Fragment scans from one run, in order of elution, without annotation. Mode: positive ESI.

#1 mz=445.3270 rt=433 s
m/z,Int. %
197.137,56
181.109,60
171.121,48
159.122,60
157.108,54
145.107,86
143.092,59
133.107,57
131.090,80
119.091,86
105.075,100
93.074,60
91.059,60
81.074,54

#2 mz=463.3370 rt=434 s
m/z,Int. %
185.141,64
171.123,58
169.106,49
147.123,59
145.108,100
143.090,69
133.105,50
131.092,59
119.092,59
107.090,49
105.075,82
95.090,45
93.074,66
91.058,57

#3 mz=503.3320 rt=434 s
m/z,Int. %
503.331,100
486.311,4
485.310,9
461.123,7
450.110,5
441.323,6
427.797,6
425.803,3
400.825,4
295.207,5
241.159,3
195.145,3
146.106,4
89.040,5

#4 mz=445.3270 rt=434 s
m/z,Int. %
195.122,42
183.123,46
171.122,38
169.112,44
159.121,36
145.107,100
143.092,42
131.091,57
129.075,32
119.091,53
105.074,82
95.091,34
93.074,64
91.059,44

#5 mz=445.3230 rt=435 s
m/z,Int. %
221.139,49
195.124,69
183.124,42
171.122,52
169.109,44
157.108,44
145.107,100
143.092,49
131.090,62
121.105,44
119.090,77
105.075,90
93.074,60
91.059,76

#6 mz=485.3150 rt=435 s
m/z,Int. %
485.315,29
442.021,47
402.681,29
400.101,25
341.039,25
329.203,32
301.129,31
296.126,37
260.240,32
239.195,52
152.061,25
151.080,42
132.106,26
112.078,100

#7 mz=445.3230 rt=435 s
m/z,Int. %
183.123,70
169.106,53
157.108,73
155.091,45
145.107,88
143.090,86
133.107,54
131.091,89
119.092,84
107.091,51
105.075,86
95.090,50
93.073,100
91.057,70

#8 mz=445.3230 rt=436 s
m/z,Int. %
195.123,38
183.124,48
169.108,45
157.108,38
155.090,42
145.107,62
143.091,50
131.091,52
119.092,44
107.089,41
105.075,100
95.090,38
93.074,48
91.058,60

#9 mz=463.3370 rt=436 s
m/z,Int. %
199.155,53
197.140,58
185.138,58
183.123,52
169.108,53
155.090,51
145.107,100
143.090,76
133.106,85
131.090,55
119.091,67
105.074,88
93.073,77
91.058,52

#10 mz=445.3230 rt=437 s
m/z,Int. %
195.122,37
171.123,50
159.123,36
157.108,40
155.091,39
147.123,38
145.107,74
143.090,58
131.092,41
119.090,53
107.089,37
105.075,100
93.076,55
91.058,58

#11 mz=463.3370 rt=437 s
m/z,Int. %
197.141,83
185.140,82
183.122,54
157.105,86
145.108,53
143.090,70
133.108,66
131.091,64
119.091,72
105.074,100
95.090,75
93.074,81
91.059,89
79.060,59

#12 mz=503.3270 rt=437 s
m/z,Int. %
503.328,100
485.311,8
467.166,7
457.130,18
407.809,8
392.118,8
375.079,8
302.144,9
283.125,8
227.180,10
193.129,8
170.066,21
154.081,8
115.064,8

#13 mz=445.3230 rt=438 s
m/z,Int. %
221.143,46
195.123,43
185.141,43
169.106,44
157.107,56
155.090,36
145.108,99
133.108,58
131.091,61
119.091,60
107.089,39
105.075,100
93.075,54
91.058,68

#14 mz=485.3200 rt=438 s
m/z,Int. %
400.086,38
397.923,39
395.405,33
376.064,35
371.202,69
298.318,71
297.905,40
266.099,34
161.122,43
147.120,53
143.099,100
93.073,35
84.046,32
79.056,60

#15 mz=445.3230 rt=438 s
m/z,Int. %
197.140,45
183.125,66
171.120,50
157.107,53
155.092,60
145.108,73
143.090,78
131.091,64
119.091,67
117.074,44
105.075,100
95.090,62
93.074,42
91.058,61

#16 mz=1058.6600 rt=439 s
m/z,Int. %
1058.667,100
946.579,3
945.576,6
833.498,1
832.490,3
815.486,3
814.479,10
743.495,1
742.491,5
708.453,3
707.451,7
594.363,3
463.266,2
391.278,1

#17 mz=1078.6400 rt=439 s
m/z,Int. %
1078.639,14
1016.646,7
1015.641,46
1014.638,100

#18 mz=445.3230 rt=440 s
m/z,Int. %
235.158,40
195.125,42
185.138,47
183.123,74
181.107,40
169.107,41
155.091,44
145.107,100
143.091,67
131.091,44
119.091,73
105.074,95
93.076,81
91.058,66

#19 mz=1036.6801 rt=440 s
m/z,Int. %
685.471,22
578.397,20
465.311,71
447.299,17
441.286,36
353.225,16
352.223,100
342.213,16
328.198,27
324.226,28
227.183,37
201.130,24
199.189,24
86.102,17

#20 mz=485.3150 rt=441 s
m/z,Int. %
416.837,45
347.252,29
319.332,60
318.308,46
305.988,49
289.084,28
241.019,39
191.076,35
180.091,27
173.097,100
159.126,44
147.122,27
113.109,31
84.045,89

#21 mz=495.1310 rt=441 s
m/z,Int. %
392.087,10
391.091,17
390.088,100
348.042,8
334.027,11
320.011,8
307.989,3
306.992,4
305.992,28
293.990,13
292.984,27
291.977,8
252.964,7
251.953,5

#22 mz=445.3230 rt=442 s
m/z,Int. %
209.144,52
207.126,59
183.124,62
169.106,52
159.123,56
145.107,100
143.090,70
133.106,51
131.090,90
119.091,60
117.076,51
105.073,93
93.073,65
91.058,69

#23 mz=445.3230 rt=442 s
m/z,Int. %
209.138,48
185.138,57
183.125,76
159.122,65
155.092,44
145.106,100
143.091,92
131.088,76
119.089,64
107.091,63
105.074,86
93.074,71
91.058,82
81.073,43

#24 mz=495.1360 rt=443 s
m/z,Int. %
392.085,10
391.090,19
390.089,100
348.041,8
334.023,12
320.008,7
306.997,4
305.992,27
293.990,12
292.984,25
291.976,8
252.964,6

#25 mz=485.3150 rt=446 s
m/z,Int. %
485.315,100
454.866,25
383.281,48
309.172,56
264.159,35
256.119,83
251.972,31
211.161,32
176.158,31
167.090,26
162.138,36
139.969,23
117.078,25
114.091,25

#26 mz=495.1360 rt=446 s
m/z,Int. %
392.085,14
391.090,24
390.088,100
348.039,12
334.024,18
320.007,8
306.993,3
305.992,32
294.982,4
293.989,12
292.983,28
291.976,9
252.962,6
251.956,4

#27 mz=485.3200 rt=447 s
m/z,Int. %
485.314,77
449.489,36
391.088,90
334.021,34
320.035,35
317.160,34
189.112,92
159.083,34
148.021,43
121.033,65
117.074,100
102.066,41
102.058,46
91.058,73

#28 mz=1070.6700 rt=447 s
m/z,Int. %
719.417,66
588.319,29
483.359,66
475.239,97
465.343,52
394.180,30
370.271,70
362.150,54
352.261,71
328.196,28
263.079,36
261.137,100
180.108,53
86.100,30

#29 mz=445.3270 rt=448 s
m/z,Int. %
195.126,47
183.123,48
159.123,41
157.108,43
145.107,85
143.091,46
133.107,60
131.091,65
119.090,54
117.075,40
107.089,54
105.075,100
93.076,54
91.059,78

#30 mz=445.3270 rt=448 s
m/z,Int. %
195.125,43
183.123,46
169.109,52
157.107,41
145.107,81
143.089,55
133.106,48
131.090,60
119.090,69
117.075,51
105.074,100
95.091,40
93.075,55
91.058,61

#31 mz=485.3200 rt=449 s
m/z,Int. %
441.335,47
423.513,44
234.154,40
190.126,65
185.138,40
178.079,64
176.148,40
134.106,60
132.076,40
131.088,75
102.061,60
97.084,100
87.051,43
84.052,47

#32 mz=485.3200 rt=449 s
m/z,Int. %
445.316,49
441.318,85
416.844,51
333.298,51
305.235,49
293.095,91
259.163,45
256.925,60
191.095,57
129.079,61
102.059,45
93.074,100
84.053,75
80.057,42

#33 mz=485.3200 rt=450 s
m/z,Int. %
457.113,46
371.239,34
371.163,34
358.018,31
319.226,30
313.251,100
303.148,31
258.233,31
195.121,41
185.145,32
149.138,51
102.059,33
95.091,86
86.100,51

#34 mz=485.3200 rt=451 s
m/z,Int. %
482.045,37
445.324,42
443.222,35
441.344,49
385.315,54
385.292,41
383.173,100
360.011,54
317.322,35
226.126,38
195.124,46
136.094,37
102.056,35
84.052,53

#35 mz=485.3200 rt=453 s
m/z,Int. %
441.324,35
398.082,50
240.174,30
224.100,33
211.136,35
207.120,35
182.097,100
182.047,30
181.092,30
172.078,35
171.083,37
124.121,28
102.061,50
83.085,38

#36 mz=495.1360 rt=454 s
m/z,Int. %
392.085,13
391.091,20
390.087,100
348.040,12
334.024,18
320.007,8
307.989,3
306.993,4
305.992,27
294.984,3
293.988,11
292.983,31
291.976,9
252.963,6

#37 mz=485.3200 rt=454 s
m/z,Int. %
361.253,55
311.198,100
295.979,57
216.988,59
195.116,63
189.102,63
183.168,53
150.958,59
146.070,59
130.053,92
124.128,78
108.084,53
85.033,59
65.043,61

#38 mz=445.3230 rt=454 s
m/z,Int. %
183.123,42
171.125,47
169.107,42
157.105,46
155.093,48
145.107,100
143.090,84
141.078,45
133.108,44
131.092,62
119.091,62
105.076,90
93.075,64
91.058,72

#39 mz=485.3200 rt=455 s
m/z,Int. %
485.315,36
378.929,25
313.312,66
298.286,69
276.092,42
239.204,24
223.134,24
198.097,25
147.087,26
144.975,100
138.057,27
95.045,51
91.054,23
86.100,22

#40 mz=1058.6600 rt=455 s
m/z,Int. %
1058.666,100
1040.648,3
946.575,4
945.572,9
833.494,2
832.488,5
815.480,5
814.483,16
742.499,5
708.457,2
707.447,11
594.364,4
481.277,2
463.267,2

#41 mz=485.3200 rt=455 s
m/z,Int. %
457.133,75
439.022,43
415.103,49
358.919,76
254.256,44
245.145,78
195.130,79
190.168,51
186.110,43
159.111,53
157.107,62
142.944,46
102.062,100
81.077,54

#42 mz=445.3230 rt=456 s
m/z,Int. %
197.141,49
183.125,52
181.108,45
169.107,54
157.108,49
155.094,52
145.107,83
143.092,46
131.091,68
119.090,70
117.075,49
105.075,100
93.075,85
91.059,84

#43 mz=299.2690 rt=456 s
m/z,Int. %
128.068,12
123.128,15
121.069,12
109.104,19
107.094,9
97.108,22
95.091,60
89.062,23
88.085,14
81.076,100
79.059,17
77.039,17
71.087,25
67.058,12

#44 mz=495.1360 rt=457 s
m/z,Int. %
392.085,10
391.091,20
390.089,100
348.041,11
334.024,17
320.008,7
306.997,4
305.993,25
294.982,3
293.989,11
292.983,29
291.977,9
252.963,5

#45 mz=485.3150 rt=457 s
m/z,Int. %
360.022,30
336.872,27
334.023,35
285.157,34
220.133,45
182.056,100
152.074,26
141.082,31
131.066,38
121.103,28
107.092,46
106.955,55
105.073,50
81.068,29

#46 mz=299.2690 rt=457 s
m/z,Int. %
179.094,16
157.104,12
131.090,16
109.108,25
96.093,13
95.089,100
89.064,16
88.080,17
83.093,15
82.079,23
81.075,43
79.060,44
71.090,29
67.057,25

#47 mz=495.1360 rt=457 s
m/z,Int. %
392.084,14
391.091,17
390.089,100
348.040,10
334.025,12
320.008,7
306.998,5
305.992,20
294.984,5
293.991,12
292.984,25
291.977,7
252.963,7
251.957,4

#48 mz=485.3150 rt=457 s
m/z,Int. %
485.319,100
441.324,26
385.290,15
375.098,18
309.256,25
295.987,18
291.175,15
255.897,17
222.064,16
192.140,26
173.138,25
170.108,16
159.027,35
131.091,14

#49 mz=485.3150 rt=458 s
m/z,Int. %
485.312,100
447.322,19
385.030,19
362.056,19
295.047,18
279.241,15
274.094,15
258.263,17
228.148,19
223.066,16
133.077,14
131.096,16
121.090,19
105.075,16

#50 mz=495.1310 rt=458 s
m/z,Int. %
392.086,10
391.095,14
390.089,100
348.038,6
334.025,11
320.013,7
305.993,18
293.987,7
292.985,22
291.977,6
252.964,7
251.959,3

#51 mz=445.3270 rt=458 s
m/z,Int. %
195.126,36
183.124,34
169.108,57
157.110,54
155.092,43
147.122,33
145.107,65
143.091,44
131.092,67
119.092,43
107.091,39
105.074,100
93.074,38
91.058,52

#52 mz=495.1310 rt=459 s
m/z,Int. %
392.088,10
391.091,20
390.089,100
348.041,10
334.023,12
320.007,6
306.999,4
305.993,21
293.991,10
292.983,25
291.976,7
252.967,8
251.955,4

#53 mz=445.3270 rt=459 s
m/z,Int. %
195.124,68
183.125,51
171.123,65
155.093,53
145.107,72
143.092,76
133.107,64
131.091,70
119.091,58
107.089,62
105.076,100
95.091,62
93.075,71
91.060,67

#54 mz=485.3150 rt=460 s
m/z,Int. %
444.991,94
444.125,74
300.161,70
294.926,78
267.998,98
252.114,58
246.925,58
203.035,90
194.105,76
178.980,58
151.049,88
131.086,70
109.104,100
84.046,70

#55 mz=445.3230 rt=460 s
m/z,Int. %
209.142,38
197.140,50
195.125,68
169.108,46
159.122,44
157.107,39
145.107,92
143.091,66
131.091,83
129.075,45
119.092,57
105.074,100
93.075,76
91.059,63

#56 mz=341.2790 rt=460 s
m/z,Int. %
341.274,100
327.236,6
240.240,9
184.079,9
181.105,11
159.109,14
155.092,5
135.110,6
130.066,16
117.077,5
116.951,6
112.993,6
108.081,10
107.074,5

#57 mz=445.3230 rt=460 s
m/z,Int. %
197.143,39
155.091,40
147.123,34
145.108,76
143.092,39
133.107,33
131.091,69
129.075,35
119.091,72
117.074,33
107.090,37
105.075,100
93.075,49
91.058,70

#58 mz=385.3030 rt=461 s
m/z,Int. %
385.302,100
300.195,4
287.860,7
162.145,5
157.068,24
156.070,5
145.108,4
145.083,3
141.985,4
131.133,4
129.055,3
111.082,7
105.074,9
82.065,3

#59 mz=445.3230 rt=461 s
m/z,Int. %
197.141,79
183.122,47
171.124,54
169.109,55
145.108,87
143.091,80
133.107,62
131.091,89
119.091,85
117.076,52
107.090,66
105.074,100
93.074,81
91.058,85

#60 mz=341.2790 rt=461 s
m/z,Int. %
341.283,100
228.187,11
221.100,15
193.105,14
155.060,16
146.105,15
144.092,20
132.090,12
119.093,15
117.075,12
95.074,13
86.064,16
82.068,15
80.054,15
